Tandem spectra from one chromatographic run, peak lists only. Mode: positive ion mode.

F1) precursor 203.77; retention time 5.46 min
# <10%
161.0627; 157.0588; 159.9665; 189.1223; 159.1649; 142.9866; 147.8379; 170.9518; 166.8039
# 10-50%
184.9968; 175.1386; 125.9105; 176.1672; 158.0770; 187.0647; 168.0757; 162.0282; 144.0201
# >50%
186.0480

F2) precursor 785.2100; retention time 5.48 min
# <10%
775.7650; 704.6122; 648.7342; 703.7642; 522.0936; 402.9792; 487.2710; 739.6200; 469.3208; 724.5613; 640.1365; 696.9429; 750.0618; 589.5479; 670.2039; 431.1610; 763.2612; 642.0078; 588.1266; 548.8261; 405.0385; 732.1902
# 10-50%
766.2818; 740.6359; 772.5756; 749.1063; 741.2981
# >50%
767.0737

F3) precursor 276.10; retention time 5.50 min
# <10%
231.0551; 246.2497; 202.0278; 261.1094; 233.2091; 257.1964; 218.1351; 176.0396; 200.2259; 212.1836
# 10-50%
230.1017; 259.0512; 232.1146; 216.1552; 248.2575; 214.1258; 240.0410; 217.0767
# >50%
258.0814; 276.0975

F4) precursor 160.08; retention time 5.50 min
# <10%
132.0774; 101.1210; 98.0574; 114.9437; 86.1212; 73.9389; 118.9704; 116.0751; 116.9784; 128.8410
# 10-50%
113.9027; 117.9245
# >50%
141.9847; 142.9610

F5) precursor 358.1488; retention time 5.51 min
# <10%
297.1247; 300.2267; 316.2098; 324.1097; 330.1166; 350.6684; 270.2306; 296.2307; 299.2183; 331.0938; 349.7566; 269.2863
# 10-50%
342.1320; 340.2944; 323.0244; 315.1297; 314.0459; 313.2079; 298.1518
# >50%
341.0961

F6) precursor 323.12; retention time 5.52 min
# <10%
304.1975; 287.1980; 278.1844; 192.0677; 295.1947; 261.1692; 263.1317
# 10-50%
277.1714; 306.1333; 279.1485
# >50%
305.0700

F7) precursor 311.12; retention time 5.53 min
# <10%
249.1673; 283.0485; 251.1986; 266.0683; 223.0199
# 10-50%
294.1422; 265.0628; 275.1121; 267.0514
# >50%
293.0753

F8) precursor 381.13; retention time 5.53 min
# <10%
362.2685; 317.3091; 336.0956; 301.0223
# 10-50%
337.1457; 364.0979; 335.0644; 319.1199; 345.1377
# >50%
363.1101

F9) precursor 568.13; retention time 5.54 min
# <10%
558.0950; 506.0356; 462.9640; 521.9650; 514.8948; 378.1992; 496.2564; 408.3222; 495.1821; 521.0006; 417.9872
# 10-50%
551.1328; 532.1302; 533.1498; 524.0797; 523.1894; 531.0938
# >50%
550.0499; 549.1432

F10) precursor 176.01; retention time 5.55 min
# <10%
134.9489; 73.9470; 147.0670; 153.1613; 132.9677; 157.0187; 126.0205; 128.1185; 144.0773; 89.0958; 130.8826
# 10-50%
130.0400; 176.0112; 148.1571; 159.1163; 161.0437
# >50%
157.9514

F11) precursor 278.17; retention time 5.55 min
# <10%
218.0997; 246.0176; 235.0673; 236.2417; 242.0476; 206.0172; 215.9758; 250.0997; 242.8827; 174.0269; 214.1098; 268.8423; 220.0661; 219.0652
# 10-50%
234.1331; 232.1237; 261.0183; 233.1513
# >50%
260.0126

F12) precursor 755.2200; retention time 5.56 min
# <10%
641.8213; 736.4230; 586.2850; 412.1512; 660.2749; 505.2513; 472.6750; 291.1628; 701.2359; 693.3688; 652.2010; 720.4094; 664.9579; 719.8408; 675.4002; 409.9618; 666.3141; 331.2860; 694.1373
# 10-50%
737.9647; 718.9718; 677.2889; 711.4903; 710.3171
# >50%
737.0536

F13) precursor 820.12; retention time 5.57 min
# <10%
757.2324; 328.8996; 525.0344; 581.3913; 671.0913; 601.2360; 792.6609; 733.4384; 561.2830; 301.1467; 739.2851; 662.2029; 706.1172; 432.0876
# 10-50%
765.0099; 803.3752; 647.5969; 784.0831; 780.2448; 687.2596; 776.2409; 594.8841; 501.2515; 468.2986; 326.0521; 766.8821
# >50%
801.6575; 802.2886

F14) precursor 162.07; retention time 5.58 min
# <10%
144.0082; 134.0331; 145.0909
# 10-50%
118.8622
# >50%
119.9182

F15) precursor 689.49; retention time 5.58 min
# <10%
553.2983; 595.5646; 512.1937; 434.2443; 617.3239; 468.1074; 368.2882; 627.3043; 626.3720; 591.2277; 441.2231; 534.3294; 593.0108; 662.2711; 389.1959; 591.8959; 601.5714; 547.9603
# 10-50%
645.3754; 672.1176; 646.2100; 654.1679; 680.1568; 488.6526; 317.3413; 644.0384; 634.9951
# >50%
671.0690

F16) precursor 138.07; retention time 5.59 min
# <10%
94.9882; 97.9657; 109.0641
# 10-50%
97.0032; 120.9913; 110.8794; 109.9181; 71.8842
# >50%
119.9472; 96.0230

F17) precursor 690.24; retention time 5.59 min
# <10%
545.3535; 628.3721; 626.6346; 582.1216; 565.1055; 619.2608; 335.3926; 349.2688; 647.2717; 592.2341; 660.3469; 615.2548; 451.2054; 448.3531; 490.1058; 325.3026
# 10-50%
673.0309; 610.1892; 671.2400; 646.3735; 654.9060; 654.1632; 636.7783; 645.6608; 658.0890; 553.0693; 542.4019
# >50%
672.0924

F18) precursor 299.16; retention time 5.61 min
# <10%
254.0248; 263.0411; 238.1229; 264.0766; 217.0893; 255.1536; 271.1639; 269.2910; 256.1183; 235.2097; 236.1365; 207.1871; 193.0438; 237.1712
# 10-50%
282.0453; 280.1378
# >50%
281.0745; 253.1270

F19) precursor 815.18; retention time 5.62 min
# <10%
389.1506; 279.2251; 692.1832; 499.1217; 698.2255; 419.9770; 652.3790; 466.4464; 598.9957; 628.2442; 710.3317; 506.2595; 678.8635; 640.2431; 708.1472; 784.3418; 386.4220
# 10-50%
796.1776; 800.3138; 771.3455; 723.2364; 752.1247; 775.2659; 602.2206; 779.5374; 805.2288; 415.2939
# >50%
797.1575

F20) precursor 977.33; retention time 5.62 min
# 10-50%
895.8929; 958.2985; 704.9279; 796.7700; 897.1989; 877.0526; 933.2648; 802.4417; 592.9280; 725.5861; 838.1204; 504.1786; 590.1187; 684.3341; 869.1958
# >50%
959.5145; 620.2230

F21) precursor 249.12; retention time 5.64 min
# <10%
205.9894; 205.0568; 124.0808; 161.0014; 188.1357; 234.1401; 217.1017; 206.9794; 220.0856; 213.0706; 233.1592; 160.0165; 97.9335; 201.1582; 187.1555; 202.0675; 216.1420; 177.1454
# 10-50%
230.1490; 189.0553; 204.0213; 232.1164; 190.0419; 219.0986
# >50%
231.0770; 203.0633

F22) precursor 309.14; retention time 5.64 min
# <10%
273.2962; 248.1895; 247.0651; 264.1293; 249.0791; 246.1016; 281.1871; 278.9724; 262.1631; 250.1846; 277.0406
# 10-50%
290.1324; 292.0084; 265.1602; 263.1212
# >50%
291.1279

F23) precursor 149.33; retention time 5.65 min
# <10%
121.9985; 106.0024; 72.9345; 104.1151; 105.0311; 133.9837
# 10-50%
121.0315; 107.0111; 126.0822; 80.8960; 86.9272; 93.0339; 66.9249
# >50%
130.8458; 131.9431

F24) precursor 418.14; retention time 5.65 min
# <10%
382.0548; 372.1297; 373.0947; 386.1262; 399.2103; 364.9804; 356.2159
# 10-50%
400.9899; 382.9713; 374.1407
# >50%
400.1255

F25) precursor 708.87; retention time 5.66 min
# <10%
665.1996; 676.4501; 674.1370; 664.3679; 508.0195; 684.6697; 662.2940; 693.0568; 401.7587; 592.3027; 355.9196; 621.1659; 648.1916; 427.4746; 453.3867; 563.7011; 514.0416; 655.6790
# 10-50%
673.0939; 686.6208; 672.0735; 689.8560; 647.2902; 600.9184; 680.0284; 663.1676
# >50%
691.1592; 690.3793

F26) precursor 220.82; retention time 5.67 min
# <10%
164.1961; 191.1992; 189.1426; 161.0636; 136.9401; 160.0506; 165.0218; 162.0309; 211.0617; 122.0802; 136.0177; 211.9789; 153.0329
# 10-50%
204.0828; 178.0169; 175.1430; 193.1162; 176.0512; 192.1343; 177.1139; 174.1120; 179.0065; 190.0136
# >50%
203.0514; 202.0659

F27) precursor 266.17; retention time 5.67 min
# <10%
180.0974; 238.1591; 233.9841; 230.0303; 205.1238; 194.0109
# 10-50%
206.0533; 222.0806; 220.1041; 204.0933; 249.0637
# >50%
248.0867

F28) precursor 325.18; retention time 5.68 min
# <10%
289.0708; 281.0231; 279.0833; 297.1080
# 10-50%
269.1805; 308.0675; 268.1116; 325.1826
# >50%
307.1093

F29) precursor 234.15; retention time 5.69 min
# <10%
190.1499; 192.1059; 174.1219
# 10-50%
188.0783; 217.0948; 206.0715
# >50%
216.1002

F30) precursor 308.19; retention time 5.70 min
# <10%
248.1088; 263.0627; 272.0220; 204.1856; 289.2607; 265.1261; 272.9933; 208.0125; 246.8836; 280.0984; 276.8719
# 10-50%
291.1031; 264.2087; 262.1003; 246.1040
# >50%
290.0581

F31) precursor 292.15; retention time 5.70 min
# <10%
230.0946; 257.0803; 232.0108; 220.1046; 273.0372; 228.1772; 233.1253; 263.0984; 231.1727; 192.0778; 204.1293; 250.1271; 262.1042; 218.1935
# 10-50%
275.0120; 248.1808; 246.0335; 256.1435; 264.0824; 247.2768
# >50%
274.1070

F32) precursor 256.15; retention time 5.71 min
# <10%
227.1192; 228.0758; 183.9935; 213.0850; 211.1327; 200.0593; 182.1113; 198.1333; 208.1446; 214.0176; 221.0689
# 10-50%
196.0873; 239.0603; 237.0360; 210.1145; 220.0847; 241.0703
# >50%
238.0703; 212.0383

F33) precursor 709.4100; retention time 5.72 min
# <10%
650.1476; 628.8260; 611.2440; 592.2137; 681.5657; 655.1282; 652.8207; 338.9726; 593.2415; 555.1724; 621.3658; 647.3974; 656.2197; 397.0629; 266.1930; 629.5287; 664.2225; 372.7403; 344.1386; 226.9092; 679.6219; 635.1751
# 10-50%
692.0878; 673.1232; 665.3314; 674.0371; 663.0096
# >50%
691.1292

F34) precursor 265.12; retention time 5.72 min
# <10%
235.1929; 203.1089; 217.1657; 233.2151; 237.1061; 220.0100; 205.1303
# 10-50%
221.0716; 248.0688; 219.0475; 204.0995
# >50%
247.0974

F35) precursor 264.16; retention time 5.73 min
# <10%
228.1042; 204.0228; 236.1252; 192.1236; 178.0334; 202.1833; 205.1396; 206.2641
# 10-50%
246.9601; 218.0833; 220.1537; 232.0976; 221.9931
# >50%
246.0864

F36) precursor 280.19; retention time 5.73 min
# <10%
206.0663; 218.0991; 270.8772; 244.1042; 235.0528; 216.0650; 252.0882; 238.0789; 202.0979
# 10-50%
247.9906; 234.0832; 222.1062; 263.0592; 236.1571; 220.0926
# >50%
262.1307

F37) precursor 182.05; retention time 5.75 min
# <10%
136.0571; 149.9122; 122.0147; 139.0366
# 10-50%
164.9966; 139.9846; 134.0217; 154.0693
# >50%
164.0133

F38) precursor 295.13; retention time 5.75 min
# <10%
251.1038; 233.2175; 250.0503; 259.1656; 265.0836; 235.1498; 234.1042; 248.0503; 267.1376
# 10-50%
276.1843; 278.1057; 249.0392
# >50%
277.0497

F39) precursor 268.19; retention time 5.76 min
# <10%
224.0528; 232.1057; 155.9433; 223.0193; 240.0403
# 10-50%
222.0955; 190.0521; 208.0229; 251.0823
# >50%
250.1289

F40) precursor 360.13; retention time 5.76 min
# <10%
332.1924; 298.2963
# 10-50%
343.0073; 324.9704; 324.0492; 314.1447; 316.1639; 341.2944; 315.0941
# >50%
342.1543

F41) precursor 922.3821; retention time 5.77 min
# <10%
534.1290; 391.2058; 302.0746; 904.2900
# 10-50%
630.1276
# >50%
719.1728

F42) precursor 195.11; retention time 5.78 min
# <10%
167.0513; 177.9351; 134.9218; 152.9622; 151.9876; 136.0302
# 10-50%
151.0597; 107.9173; 137.8802; 148.9899; 132.9705
# >50%
176.9840

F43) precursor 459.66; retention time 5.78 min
# <10%
424.9135; 415.1282; 398.0759; 412.9632; 400.1845
# 10-50%
443.1125; 424.1235; 414.0142; 423.0158; 416.2650
# >50%
441.0602; 442.1085

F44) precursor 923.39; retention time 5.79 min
# <10%
302.2237; 534.3914
# 10-50%
720.2261; 630.1183; 391.0710
# >50%
719.1307

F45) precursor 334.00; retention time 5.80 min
# <10%
297.9732; 289.0880; 306.1201; 301.9988; 272.1811; 304.0448; 202.2089; 275.0135; 261.0364; 270.1935; 230.0496; 274.0778; 272.9897; 234.2223; 299.0237; 232.1952; 236.1917
# 10-50%
290.1130; 315.2242; 317.0225; 288.0547
# >50%
316.0674

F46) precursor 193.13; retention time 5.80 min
# <10%
149.0650; 137.0661; 160.8771; 182.9916; 118.8414; 135.0623; 108.9358; 94.8579; 164.0397; 125.9749
# 10-50%
152.1077; 176.1263; 150.9901; 165.1146; 178.2228; 183.9175; 146.9122; 117.0657; 163.0741; 147.9411; 149.8959
# >50%
175.0108

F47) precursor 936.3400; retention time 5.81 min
# 10-50%
900.7085; 786.3400; 854.6998; 657.5968; 765.2697; 887.3030; 631.3913; 653.9269; 560.1345; 557.1320; 690.9148; 522.0587; 462.2577; 775.9825; 741.3326; 317.2522; 909.0178; 442.0061; 892.1093; 734.4119; 332.0781
# >50%
917.8761; 683.5873; 796.5467; 918.3965; 562.0229; 830.3693; 927.0176

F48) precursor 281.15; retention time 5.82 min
# <10%
221.0788; 219.1078; 272.0061; 222.0598; 249.2840; 253.1014; 235.9803; 245.1576; 207.0820; 220.1122
# 10-50%
237.0956; 264.0978; 235.1090; 262.1940
# >50%
263.0858

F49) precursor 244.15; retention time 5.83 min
# <10%
227.1170; 198.0500; 216.0213
# 10-50%
226.0572; 208.0793
# >50%
170.0103

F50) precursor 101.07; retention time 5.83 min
# <10%
85.9500
# 10-50%
74.0107; 73.0440; 83.9970
# >50%
82.9259

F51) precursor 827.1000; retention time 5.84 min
# <10%
630.3208; 398.0374; 747.2216
# 10-50%
808.1644; 786.6261; 763.1634; 765.2565; 790.1439; 783.1240; 750.3448; 782.2004; 764.1649; 273.2087; 753.3640; 721.2872; 794.4880; 709.0963; 736.7620; 728.2609; 809.8449; 768.4649; 565.3631; 302.9707; 773.8878; 723.1523; 644.0851; 394.1372
# >50%
808.9544

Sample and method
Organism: Spheciospongia vesparium
Mass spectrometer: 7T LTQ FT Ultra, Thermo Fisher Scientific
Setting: near-shore hard bottom reef
Treatment: inhalant reef water
Method: reverse phase LC, positive ESI, FT-ICR
Material: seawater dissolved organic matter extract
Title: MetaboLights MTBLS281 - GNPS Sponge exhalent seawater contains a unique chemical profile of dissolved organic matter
